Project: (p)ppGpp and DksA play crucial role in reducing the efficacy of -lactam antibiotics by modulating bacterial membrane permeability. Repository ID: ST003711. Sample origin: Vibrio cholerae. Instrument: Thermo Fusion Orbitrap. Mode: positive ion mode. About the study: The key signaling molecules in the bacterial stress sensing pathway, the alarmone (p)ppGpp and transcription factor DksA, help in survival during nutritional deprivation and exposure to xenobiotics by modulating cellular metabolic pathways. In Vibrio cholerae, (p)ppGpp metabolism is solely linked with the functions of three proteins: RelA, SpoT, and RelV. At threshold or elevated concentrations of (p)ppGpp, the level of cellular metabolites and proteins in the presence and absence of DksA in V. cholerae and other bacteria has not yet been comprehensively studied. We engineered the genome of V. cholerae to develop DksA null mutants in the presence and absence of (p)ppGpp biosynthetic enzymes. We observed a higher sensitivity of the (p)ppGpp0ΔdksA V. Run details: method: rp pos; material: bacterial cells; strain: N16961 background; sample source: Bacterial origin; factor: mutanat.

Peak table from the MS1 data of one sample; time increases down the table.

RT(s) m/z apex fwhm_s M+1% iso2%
758 167.1066 1.2e4 25 - -
758 213.0006 1.0e4 55 - -
758 107.0285 8.4e3 44 - -
758 117.1024 5.5e3 34 - -
758 299.2469 4.8e3 7 - -
758 163.1118 4.2e3 21 - -
758 217.1588 3.4e3 12 - -
760 207.1743 3.0e4 69 - -
760 171.1015 6.5e3 18 - -
760 115.0867 4.0e3 27 - -
760 125.1326 3.2e3 7 - -
762 225.1464 4.3e3 39 - -
762 160.0969 4.0e3 16 - -
764 168.0080 8.5e3 64 - -
764 163.1482 4.5e3 25 - -
764 95.0605 4.5e3 9 - -
765 208.1777 6.3e3 44 - -
765 280.0968 4.6e3 53 - -
765 316.1333 4.6e3 59 - -
765 594.1586 4.4e3 18 - -
765 151.0068 3.9e3 28 - -
765 137.0767 3.9e3 19 - -
765 289.2375 3.4e3 21 - -
767 164.9773 6.0e3 105 - -
767 243.1955 5.0e3 100 - -
767 168.0165 4.5e3 27 - -
769 479.1433 8.0e3 80 - -
769 119.0704 4.7e3 41 - -
769 197.1167 4.2e3 41 - -
769 293.2880 3.5e3 14 - -
769 164.1363 3.4e3 11 - -
769 225.1482 3.3e3 14 - -
771 141.0910 1.2e4 69 - -
771 128.0707 7.0e3 94 - -
771 241.2049 6.4e3 27 - -
771 237.1852 5.4e3 82 - -
771 464.1303 4.6e3 14 - -
771 118.0945 3.8e3 19 - -
771 179.1061 3.3e3 18 - -
772 268.9218 3.4e3 12 - -
772 273.2061 3.3e3 14 - -
772 301.1325 2.9e3 12 - -
774 115.0386 4.0e3 18 - -
774 146.9741 3.8e3 30 - -
776 148.9758 2.4e4 23 - -
776 118.0500 6.2e3 50 - -
776 172.1414 4.2e3 30 - -
776 251.2007 4.1e3 46 - -
778 617.1976 2.9e3 14 - -
779 352.2824 3.9e3 16 - -
779 144.1020 3.2e3 12 - -
781 181.0020 5.4e3 37 - -
781 141.0547 3.7e3 12 - -
783 194.1468 4.2e3 27 - -
783 163.0751 3.8e3 18 - -
783 239.0761 3.4e3 16 - -
785 270.2510 5.9e3 48 - -
785 139.1393 3.9e3 20 - -
787 203.1067 4.5e3 68 - -
787 201.1121 4.1e3 20 - -
788 165.0910 1.7e4 41 - -
788 223.0965 4.0e3 23 - -
788 267.1957 3.9e3 37 - -
788 203.1278 3.6e3 22 - -
790 101.0598 3.2e4 76 - -
790 223.1693 6.8e3 108 - -
790 100.0839 4.6e3 36 - -
790 302.1444 4.6e3 14 - -
790 95.0605 4.2e3 29 - -
790 265.2163 4.1e3 9 - -
790 139.0503 3.6e3 37 - -
792 115.0386 5.4e3 14 - -
792 220.1778 3.8e3 11 - -
792 138.9894 3.5e3 7 - -
792 186.1570 3.4e3 29 - -
794 88.0395 4.1e3 45 - -
794 311.2557 4.0e3 34 - -
795 449.1218 6.6e3 45 - -
795 241.2049 6.0e3 32 - -
795 207.1364 3.9e3 14 - -
795 151.9746 3.6e3 22 - -
795 431.0857 3.4e3 22 - -
795 321.3192 3.0e3 13 - -
797 171.1015 6.0e3 37 - -
797 158.1257 4.3e3 32 - -
797 223.1604 3.8e3 22 - -
797 136.1203 3.3e3 20 - -
797 200.2009 3.2e3 20 - -
799 162.9914 3.0e4 13 - -
799 129.0545 6.2e3 25 - -
799 267.2320 5.1e3 78 - -
799 293.2881 4.0e3 22 - -
799 197.1169 3.8e3 23 - -
801 165.0910 2.2e4 13 - -
801 177.0070 5.0e3 16 - -
801 142.9494 4.7e3 20 - -
801 175.9852 4.1e3 20 - -
801 215.2006 3.0e3 20 - -
803 131.9505 4.5e3 41 - -
803 428.3818 4.4e3 27 - -
